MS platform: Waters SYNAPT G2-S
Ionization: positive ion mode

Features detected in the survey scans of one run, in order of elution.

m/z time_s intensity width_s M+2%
325.351 1366 4.6e2 2 -
361.359 1366 8.6e2 13 -
837.134 1367 1.3e3 7 -
841.152 1367 5.6e2 2 -
503.318 1367 4.6e2 2 -
850.140 1368 8.0e2 2 -
290.883 1368 5.7e2 6 -
824.142 1368 5.1e2 1 -
329.244 1368 1.0e3 7 -
513.232 1369 6.0e2 6 -
471.311 1369 5.1e2 10 -
556.430 1370 5.2e2 8 -
540.434 1371 4.5e2 2 -
840.138 1371 1.1e3 2 -
329.244 1371 9.9e2 10 -
331.206 1372 4.7e2 2 -
837.143 1372 4.4e2 4 -
584.460 1373 4.4e2 8 -
810.121 1377 5.5e2 2 -
170.126 1377 6.6e2 7 -
889.099 1377 8.6e2 2 -
644.481 1377 6.8e2 4 -
333.329 1377 4.5e2 5 -
59.060 1378 5.7e2 8 -
840.157 1378 4.8e2 3 -
320.233 1378 4.6e2 7 -
888.091 1378 2.1e3 10 -
853.148 1378 9.4e2 3 -
338.353 1378 4.6e2 2 -
850.146 1379 3.6e4 10 -
491.268 1379 7.0e2 4 -
889.093 1380 7.0e2 7 -
824.138 1380 6.4e2 3 -
556.430 1381 7.1e2 5 -
503.413 1381 7.5e2 22 -
600.455 1381 6.4e2 3 -
228.264 1381 5.0e2 6 -
840.156 1382 7.3e2 2 -
876.096 1382 5.1e2 4 -
290.885 1382 6.8e2 3 -
556.431 1382 6.6e2 3 -
874.145 1382 9.8e2 2 -
512.405 1382 6.4e2 1 -
837.136 1382 5.1e2 10 -
331.206 1384 5.7e2 12 -
810.115 1385 5.1e2 8 -
890.117 1385 4.9e2 4 -
320.233 1385 5.0e2 3 -
447.249 1385 4.6e2 4 -
98.982 1386 5.7e2 4 -
556.433 1386 4.4e2 7 -
768.104 1387 5.7e2 4 -
512.405 1387 5.5e2 6 -
890.107 1387 1.2e3 11 -
839.151 1387 1.3e3 5 -
446.259 1387 5.1e2 8 -
155.044 1388 5.2e2 3 -
892.102 1389 4.7e2 3 -
891.121 1390 4.7e2 3 -
852.161 1390 3.3e4 11 9
447.243 1390 8.5e2 10 -
910.076 1391 7.5e2 5 -
337.278 1391 4.4e2 2 -
875.137 1391 8.8e2 5 -
855.166 1391 7.2e2 9 -
924.085 1391 6.8e2 1 -
873.132 1391 4.7e3 12 -
894.109 1392 1.1e3 10 -
875.151 1392 5.0e2 4 -
890.120 1392 6.8e2 3 -
872.129 1392 1.7e4 12 -
908.124 1392 1.2e3 11 -
886.145 1392 2.1e4 12 -
874.136 1393 3.4e3 15 -
837.136 1393 5.2e2 2 -
924.089 1394 9.2e2 3 -
888.146 1394 2.6e3 12 6
325.351 1395 4.4e2 8 -
909.128 1397 5.9e2 7 -
447.246 1397 5.9e2 2 -
894.118 1397 6.0e2 2 -
290.883 1398 5.7e2 5 -
170.126 1398 7.4e2 3 -
361.358 1398 8.3e2 8 -
839.147 1399 7.4e2 6 -
854.172 1400 4.9e2 2 -
305.888 1401 5.5e2 3 -
854.148 1401 5.3e2 3 -
503.310 1401 7.1e2 9 -
332.324 1401 2.9e3 46 -
853.164 1401 2.2e3 5 -
888.136 1402 5.0e2 3 -
824.125 1407 5.5e2 4 -
305.296 1407 5.0e2 4 -
873.140 1408 9.4e2 2 -
304.294 1409 2.0e3 21 -
290.885 1409 5.1e2 3 -
305.299 1412 6.0e2 6 -
848.165 1413 4.7e2 2 -
851.153 1413 6.9e2 1 -
